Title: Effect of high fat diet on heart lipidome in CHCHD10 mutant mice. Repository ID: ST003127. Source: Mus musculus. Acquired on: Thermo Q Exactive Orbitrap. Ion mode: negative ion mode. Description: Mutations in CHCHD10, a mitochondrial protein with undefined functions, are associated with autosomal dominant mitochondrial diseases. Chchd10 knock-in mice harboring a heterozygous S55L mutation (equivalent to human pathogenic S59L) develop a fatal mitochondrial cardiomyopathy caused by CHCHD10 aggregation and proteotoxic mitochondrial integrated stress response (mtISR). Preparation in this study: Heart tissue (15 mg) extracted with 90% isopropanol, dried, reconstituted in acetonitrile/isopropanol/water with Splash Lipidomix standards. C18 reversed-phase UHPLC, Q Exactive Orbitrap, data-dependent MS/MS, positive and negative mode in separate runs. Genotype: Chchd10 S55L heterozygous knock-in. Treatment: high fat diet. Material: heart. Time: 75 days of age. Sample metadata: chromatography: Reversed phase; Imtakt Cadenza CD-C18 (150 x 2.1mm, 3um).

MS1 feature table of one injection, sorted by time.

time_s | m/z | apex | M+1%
1078 | 879.6668 | 3.0e5 | -
1078 | 877.9038 | 2.8e5 | 56
1078 | 778.5656 | 9.5e4 | -
1080 | 1574.1168 | 2.4e5 | -
1080 | 949.5874 | 1.9e5 | -
1080 | 820.5773 | 1.9e5 | -
1080 | 992.5719 | 1.2e5 | -
1082 | 1014.5657 | 2.7e5 | -
1082 | 833.5128 | 1.6e5 | -
1082 | 936.5524 | 1.5e5 | -
1082 | 1266.9824 | 1.3e5 | -
1082 | 743.5337 | 1.2e5 | -
1082 | 640.6247 | 1.1e5 | -
1082 | 1475.0827 | 1.0e5 | -
1083 | 963.5617 | 2.5e5 | 70
1083 | 1420.1111 | 1.7e5 | 73
1083 | 842.5309 | 1.6e5 | -
1083 | 862.5972 | 1.5e5 | -
1083 | 1541.0724 | 9.3e4 | -
1083 | 379.2679 | 9.2e4 | -
1084 | 794.5288 | 1.3e5 | -
1084 | 808.5115 | 1.3e5 | 55
1084 | 695.9947 | 1.1e5 | -
1084 | 845.5273 | 1.0e5 | -
1085 | 858.5271 | 3.6e5 | 66
1085 | 1502.1026 | 1.4e5 | -
1086 | 235.9256 | 6.6e4 | -
1086 | 312.1717 | 6.5e4 | -
1086 | 1464.0449 | 6.2e4 | -
1087 | 339.1996 | 2.9e5 | -
1087 | 1514.0584 | 2.2e5 | 84
1087 | 858.4886 | 2.0e5 | 48
1087 | 702.5074 | 1.5e5 | -
1087 | 561.4883 | 1.2e5 | -
1087 | 634.8811 | 1.1e5 | 35
1087 | 294.1787 | 9.9e4 | -
1089 | 785.5088 | 4.2e5 | -
1089 | 807.4918 | 4.0e5 | 33
1089 | 852.4714 | 2.3e5 | 44
1089 | 231.9314 | 2.1e5 | -
1089 | 909.5971 | 2.1e5 | -
1089 | 297.1525 | 1.3e5 | -
1089 | 1295.8196 | 1.3e5 | 87
1089 | 909.4465 | 1.2e5 | -
1089 | 1490.0521 | 1.2e5 | 97
1089 | 650.9485 | 8.3e4 | -
1089 | 207.1385 | 3.3e4 | -
1090 | 692.0005 | 3.7e5 | -
1090 | 723.4493 | 1.9e5 | -
1090 | 1562.0765 | 1.8e5 | 115
1090 | 1468.0141 | 1.6e5 | 129
1090 | 1444.1165 | 1.3e5 | -
1090 | 850.5971 | 9.8e4 | -
1090 | 265.1477 | 7.6e4 | -
1091 | 860.5410 | 3.2e5 | -
1091 | 1572.1198 | 2.2e5 | -
1091 | 1550.0780 | 1.9e5 | -
1091 | 806.4792 | 1.8e5 | -
1091 | 914.5384 | 1.8e5 | 54
1091 | 1496.0457 | 1.7e5 | -
1091 | 1524.0767 | 1.6e5 | -
1091 | 1566.9644 | 1.1e5 | -
1091 | 340.2031 | 9.7e4 | -
1092 | 699.4969 | 3.0e5 | 37
1092 | 672.4970 | 2.2e5 | -
1092 | 935.6126 | 8.8e4 | -
1093 | 1279.8255 | 3.5e5 | -
1093 | 928.5924 | 2.7e5 | 82
1093 | 934.6476 | 2.2e5 | -
1093 | 866.5893 | 2.0e5 | 68
1093 | 908.5180 | 1.8e5 | -
1093 | 1506.0866 | 1.6e5 | -
1094 | 1453.1103 | 2.5e5 | -
1094 | 690.0045 | 1.3e5 | -
1095 | 1479.1266 | 4.1e5 | 95
1095 | 591.5228 | 3.4e5 | -
1095 | 934.5344 | 2.6e5 | -
1095 | 842.5911 | 2.4e5 | -
1097 | 201.1466 | 3.7e5 | -
1097 | 675.4967 | 3.0e5 | -
1097 | 1532.1064 | 2.9e5 | 113
1097 | 201.3974 | 1.8e5 | -
1098 | 765.5678 | 3.7e5 | -
1098 | 1335.1145 | 3.3e5 | 72
1098 | 792.5870 | 3.1e5 | -
1098 | 694.9940 | 2.9e5 | -
1098 | 575.5763 | 2.8e5 | -
1098 | 619.5649 | 2.2e5 | -
1098 | 564.5034 | 2.1e5 | -
1098 | 777.5510 | 1.2e5 | -
1098 | 201.2719 | 8.0e4 | -
1099 | 207.2570 | 1.9e5 | -
1099 | 716.6169 | 1.0e5 | -
1100 | 1253.8086 | 2.3e5 | 96
1101 | 1385.1305 | 3.5e5 | -
1101 | 1305.0830 | 2.1e5 | -
1101 | 213.7760 | 1.2e5 | -
1102 | 213.9014 | 3.9e5 | -
1102 | 855.2332 | 3.5e5 | -
1102 | 938.5524 | 3.2e5 | -
1103 | 853.9309 | 3.7e5 | 32
1103 | 984.5491 | 2.8e5 | -
1105 | 897.5968 | 3.3e5 | -
1105 | 948.5944 | 2.5e5 | -
1105 | 1247.7992 | 2.0e5 | -
1106 | 888.5704 | 1.0e5 | -
1106 | 813.5457 | 9.5e4 | -
1107 | 205.4101 | 1.8e5 | -
1108 | 790.9481 | 2.0e5 | -
1109 | 977.6236 | 3.9e5 | 63
1110 | 827.6287 | 3.4e5 | -
1110 | 890.4662 | 2.8e5 | -
1110 | 885.5503 | 2.6e5 | -
1110 | 327.2325 | 9.9e4 | -
1111 | 920.4969 | 3.8e5 | 58
1111 | 1542.0881 | 3.8e5 | 85
1111 | 977.4722 | 3.2e5 | -
1111 | 741.5849 | 1.6e5 | -
1113 | 790.3993 | 3.3e5 | -
1113 | 1516.0702 | 2.7e5 | 104
1113 | 231.9312 | 9.6e4 | -
1116 | 865.5779 | 3.4e5 | -
1116 | 202.5512 | 2.1e5 | -
1118 | 1590.1681 | 3.6e5 | 88
1118 | 831.4658 | 3.0e5 | -
1119 | 960.5526 | 4.1e5 | 55
1119 | 882.5614 | 3.1e5 | -
1119 | 208.1520 | 8.2e4 | -
1121 | 873.6003 | 2.1e5 | 54
1121 | 1588.2094 | 2.0e5 | -
1121 | 207.7758 | 1.9e5 | -
1122 | 574.5324 | 1.1e5 | -
1123 | 795.5739 | 1.8e5 | -
1124 | 687.5431 | 1.9e5 | -
1124 | 971.6671 | 1.9e5 | -
1125 | 778.5349 | 3.6e5 | -
1125 | 1277.8108 | 2.5e5 | 100
1125 | 800.5585 | 2.5e5 | -
1125 | 701.5322 | 1.6e5 | -
1125 | 888.5538 | 1.5e5 | -
1125 | 235.9257 | 4.0e4 | -
1125 | 411.3840 | 4.0e4 | -
1126 | 966.5678 | 2.7e5 | -
1126 | 1165.9876 | 2.0e5 | -
1126 | 219.0140 | 1.4e5 | -
1126 | 923.5812 | 1.1e5 | -
1126 | 714.5052 | 1.1e5 | -
1126 | 765.5293 | 1.0e5 | -
1128 | 762.5472 | 3.8e5 | 58
1128 | 1502.1173 | 3.6e5 | 94
1128 | 816.5171 | 3.5e5 | 69
1128 | 844.5664 | 1.3e5 | -
1128 | 695.9952 | 1.3e5 | -
1128 | 565.5098 | 1.2e5 | -
1128 | 233.1541 | 9.1e4 | -
1129 | 868.6056 | 2.3e5 | -
1129 | 754.5420 | 1.5e5 | -
1129 | 741.5266 | 1.3e5 | -
1129 | 841.5761 | 1.2e5 | -
1130 | 784.5115 | 3.9e5 | 38
1130 | 811.5321 | 1.4e5 | -
1130 | 249.9776 | 9.3e4 | -
1131 | 780.5546 | 2.7e5 | -
1131 | 1542.0892 | 2.2e5 | 143
1131 | 912.4678 | 1.8e5 | -
1131 | 911.4695 | 1.8e5 | -
1131 | 309.1698 | 5.6e4 | -
1132 | 1526.1141 | 3.3e5 | 83
1132 | 960.0244 | 1.6e5 | -
1132 | 473.2815 | 1.6e5 | -
1132 | 867.6313 | 1.5e5 | -
1132 | 216.2116 | 1.1e5 | -
1132 | 379.2681 | 6.8e4 | -
1133 | 953.4746 | 3.2e5 | 75
1134 | 880.5213 | 2.0e5 | -
1134 | 216.2170 | 2.0e5 | -
1134 | 303.2325 | 1.9e5 | -
1134 | 1267.8260 | 1.7e5 | -
1134 | 215.4682 | 8.6e4 | -
1134 | 215.4638 | 6.0e4 | -
1136 | 953.6218 | 3.3e5 | -
1136 | 283.2639 | 7.3e4 | -
1137 | 830.5453 | 4.0e5 | -
1137 | 768.0914 | 2.9e5 | -
1137 | 1165.9892 | 2.7e5 | -
1137 | 870.5756 | 1.8e5 | -
1138 | 830.5294 | 3.3e5 | -
1138 | 763.5441 | 2.2e5 | -
1138 | 764.5730 | 2.1e5 | -
1138 | 1519.0911 | 1.5e5 | -
1139 | 866.4666 | 2.0e5 | -
1139 | 914.4735 | 1.7e5 | -
1139 | 214.1547 | 5.9e4 | -
1140 | 864.5148 | 3.2e5 | -
1140 | 954.6260 | 2.9e5 | -
1140 | 915.6002 | 2.7e5 | -
1140 | 897.5957 | 2.2e5 | -
1140 | 958.5706 | 6.8e4 | -
1141 | 860.5440 | 3.8e5 | 65
1141 | 902.5121 | 2.4e5 | 52
1141 | 1540.1310 | 2.1e5 | 85
1141 | 771.5733 | 1.8e5 | -
1141 | 849.5822 | 1.4e5 | -
1141 | 1466.9717 | 1.3e5 | -
1141 | 1263.8208 | 1.1e5 | -
1141 | 593.5335 | 6.3e4 | -
1142 | 796.5832 | 3.8e5 | 41
1142 | 948.5938 | 2.9e5 | 65
1142 | 986.5662 | 1.1e5 | -
1144 | 858.5276 | 2.7e5 | -
1144 | 821.6371 | 2.1e5 | 50
1144 | 824.4973 | 1.3e5 | -
1144 | 726.5439 | 1.2e5 | -
1145 | 1584.9365 | 2.4e5 | 83
1145 | 1532.0643 | 2.2e5 | 83
1145 | 756.5540 | 1.7e5 | -
1145 | 922.5828 | 1.6e5 | -
1146 | 815.6001 | 1.2e5 | -
1147 | 827.5136 | 3.6e5 | -
1147 | 878.5164 | 2.6e5 | -
1147 | 1530.1348 | 2.3e5 | -
1147 | 841.6443 | 1.8e5 | -
1147 | 930.6299 | 1.5e5 | -
1147 | 740.5267 | 1.1e5 | -
1148 | 1508.0649 | 3.9e5 | 92
1148 | 826.4988 | 3.6e5 | -
1148 | 872.4971 | 3.4e5 | 58
1148 | 929.4754 | 2.4e5 | -
1148 | 873.6710 | 2.2e5 | 36
1148 | 592.5291 | 2.0e5 | -
1148 | 279.2326 | 5.1e4 | -
1149 | 1280.0517 | 3.8e5 | 72
1149 | 743.0716 | 2.8e5 | -
1149 | 573.4855 | 2.2e5 | -
1149 | 574.4785 | 1.8e5 | 30
1149 | 235.8679 | 5.7e4 | -
1149 | 265.1477 | 4.8e4 | -
1151 | 929.6232 | 2.4e5 | -
1151 | 1586.1516 | 2.3e5 | 75
1151 | 690.0053 | 1.4e5 | -
1152 | 536.5037 | 2.3e5 | -
1152 | 742.0114 | 2.1e5 | -
1152 | 840.5138 | 1.9e5 | -
1152 | 537.5070 | 1.6e5 | -
1152 | 743.0857 | 1.4e5 | -
1152 | 962.6358 | 1.3e5 | -
1152 | 235.8731 | 5.1e4 | -
1153 | 1312.0563 | 3.8e5 | 62
1153 | 1560.1352 | 3.1e5 | 100
1153 | 712.5287 | 2.8e5 | -
1153 | 858.5071 | 2.3e5 | -
1153 | 775.1081 | 2.2e5 | 130
1153 | 1558.9204 | 2.0e5 | 96
1153 | 773.9627 | 1.9e5 | -
1153 | 1503.1075 | 7.5e4 | -
1154 | 904.5041 | 2.8e5 | -
1154 | 1566.0891 | 1.9e5 | -
1154 | 773.9921 | 1.7e5 | -
1154 | 922.4761 | 1.3e5 | -
1154 | 776.1229 | 9.7e4 | -
1154 | 210.3882 | 5.5e4 | -
1154 | 210.3839 | 5.2e4 | -
1155 | 840.5756 | 2.7e5 | -
1155 | 867.5941 | 2.2e5 | -
1155 | 774.4288 | 2.1e5 | -
1155 | 961.6262 | 1.9e5 | -
1155 | 813.5373 | 1.9e5 | -
1155 | 961.4780 | 1.5e5 | 67
1156 | 1572.0765 | 2.8e5 | 97
1156 | 725.5312 | 1.8e5 | -
1156 | 713.5341 | 1.4e5 | -
1156 | 966.5696 | 1.2e5 | -
1156 | 236.1050 | 1.2e5 | -
1156 | 874.4723 | 9.8e4 | -
1156 | 1548.0835 | 8.8e4 | -
1156 | 593.5329 | 7.4e4 | -
1157 | 828.5236 | 1.8e5 | -
1157 | 905.5058 | 1.6e5 | -
1157 | 634.8804 | 1.5e5 | -
1157 | 221.1543 | 8.9e4 | -
1157 | 1565.0753 | 8.4e4 | -
1157 | 871.5841 | 7.7e4 | -
1157 | 833.5051 | 7.5e4 | -
1157 | 459.3268 | 7.1e4 | -
1159 | 1580.1613 | 3.0e5 | 61
1159 | 910.5214 | 2.2e5 | 74
1160 | 898.5801 | 3.3e5 | -
1160 | 1338.0711 | 7.7e4 | -
1160 | 814.5614 | 6.2e4 | -
1160 | 481.3326 | 6.2e4 | -
1161 | 866.6284 | 4.1e5 | 52
1161 | 872.5948 | 3.8e5 | 84
1161 | 676.5134 | 3.6e5 | 54
1161 | 912.5931 | 1.1e5 | -
1161 | 861.5956 | 9.4e4 | 81
1161 | 807.5893 | 8.0e4 | -
1161 | 220.6586 | 3.2e4 | -
1162 | 822.6020 | 1.8e5 | 45
1162 | 562.5204 | 1.3e5 | 50
1162 | 966.5819 | 8.9e4 | 95
1162 | 601.4990 | 8.8e4 | -
1162 | 1590.0877 | 8.6e4 | 135
1162 | 1018.5977 | 8.4e4 | -
1163 | 865.5803 | 3.7e5 | 84
1163 | 802.5750 | 3.0e5 | -
1163 | 1209.7346 | 2.9e5 | -
1163 | 1159.7202 | 1.7e5 | 60
1163 | 923.5154 | 1.4e5 | -
1163 | 1558.0841 | 9.9e4 | 100
1163 | 636.8804 | 7.1e4 | -
1164 | 928.5323 | 3.3e5 | 55
1164 | 1298.8402 | 1.5e5 | -
1164 | 940.4856 | 1.1e5 | -
1164 | 793.1423 | 1.0e5 | -
1164 | 773.5305 | 6.7e4 | -
1164 | 892.4814 | 6.6e4 | -
1164 | 635.8819 | 6.4e4 | -
1165 | 979.4877 | 1.3e5 | 49
1165 | 906.5291 | 7.4e4 | -
1165 | 945.5160 | 7.0e4 | -
1165 | 944.5037 | 6.9e4 | -
1165 | 942.4845 | 4.9e4 | -
1167 | 1547.1222 | 4.0e5 | 43
1167 | 1560.0980 | 3.5e5 | 100
1167 | 876.5173 | 2.6e5 | -
1167 | 1265.8114 | 2.4e5 | 69
1167 | 1538.1051 | 2.3e5 | -
1167 | 1578.1483 | 2.0e5 | 80
1167 | 851.5188 | 1.9e5 | 84
1167 | 924.5958 | 1.9e5 | 78
1167 | 850.5115 | 1.6e5 | -
1167 | 1584.0976 | 1.6e5 | 92
1167 | 1466.9723 | 1.5e5 | -
1167 | 803.5765 | 1.5e5 | -
1167 | 979.6382 | 1.4e5 | -
1167 | 1210.7398 | 1.2e5 | -
1167 | 821.5546 | 1.2e5 | 77
1167 | 675.4945 | 1.1e5 | -
1167 | 650.9501 | 1.0e5 | 51
1167 | 633.8849 | 8.2e4 | -
1167 | 309.1708 | 6.2e4 | -
1167 | 698.5129 | 5.8e4 | -
1167 | 1175.2936 | 5.0e4 | -
1168 | 756.5540 | 3.9e5 | -
1168 | 1281.8427 | 2.6e5 | 73
1168 | 838.5550 | 2.4e5 | 81
1168 | 231.9314 | 2.3e5 | -
1168 | 922.5140 | 2.1e5 | -
1168 | 780.5828 | 1.9e5 | -
1168 | 890.5322 | 1.8e5 | 49
1168 | 701.5105 | 1.7e5 | 51
1168 | 1297.8372 | 1.5e5 | -
1168 | 379.2683 | 1.4e5 | -
1168 | 910.6440 | 9.5e4 | -
1168 | 1592.0964 | 8.8e4 | 92
1168 | 829.5334 | 7.1e4 | -
1168 | 632.9394 | 6.5e4 | -
1168 | 689.0064 | 5.5e4 | -
1169 | 831.5525 | 2.1e5 | -
1169 | 904.5337 | 1.3e5 | -
1169 | 912.5380 | 1.3e5 | -
1169 | 898.5115 | 8.0e4 | -
1169 | 997.5276 | 6.8e4 | -
1169 | 1523.1185 | 6.6e4 | -
1169 | 826.5119 | 5.7e4 | -
1169 | 923.5827 | 4.1e4 | -
1170 | 853.5314 | 2.1e5 | -
1170 | 297.1527 | 1.4e5 | 12
1170 | 340.2031 | 6.4e4 | -
1170 | 649.9527 | 4.5e4 | -
1171 | 891.5978 | 2.8e5 | 69
1171 | 473.2824 | 1.6e5 | -
1171 | 664.3095 | 1.2e5 | -
1171 | 890.5911 | 1.1e5 | -
1171 | 1566.0844 | 1.1e5 | 98
1171 | 602.8910 | 9.2e4 | -
1171 | 899.5797 | 8.3e4 | -
1171 | 758.5624 | 7.9e4 | -
1171 | 632.8857 | 7.1e4 | -
1171 | 265.1475 | 6.8e4 | -
1171 | 600.8970 | 5.0e4 | -
1171 | 242.1757 | 5.0e4 | -
1172 | 816.6115 | 4.2e5 | 56
1172 | 864.6113 | 2.2e5 | 61
1172 | 1518.0876 | 1.9e5 | 111
1172 | 736.5712 | 1.5e5 | -
1172 | 747.5181 | 1.2e5 | -
1172 | 738.5444 | 9.4e4 | -
1172 | 326.1874 | 8.9e4 | -
1172 | 667.5162 | 6.9e4 | -
1174 | 1207.7164 | 3.0e5 | 67
1174 | 886.5195 | 3.0e5 | 41
1174 | 880.5014 | 2.7e5 | 49
1174 | 1494.0906 | 2.2e5 | 92
1174 | 1524.0768 | 1.6e5 | 115
1174 | 808.5023 | 1.4e5 | -
1174 | 737.5750 | 1.3e5 | -
1174 | 1537.1372 | 1.2e5 | -
1174 | 848.5190 | 1.1e5 | -
1174 | 294.1788 | 7.0e4 | -
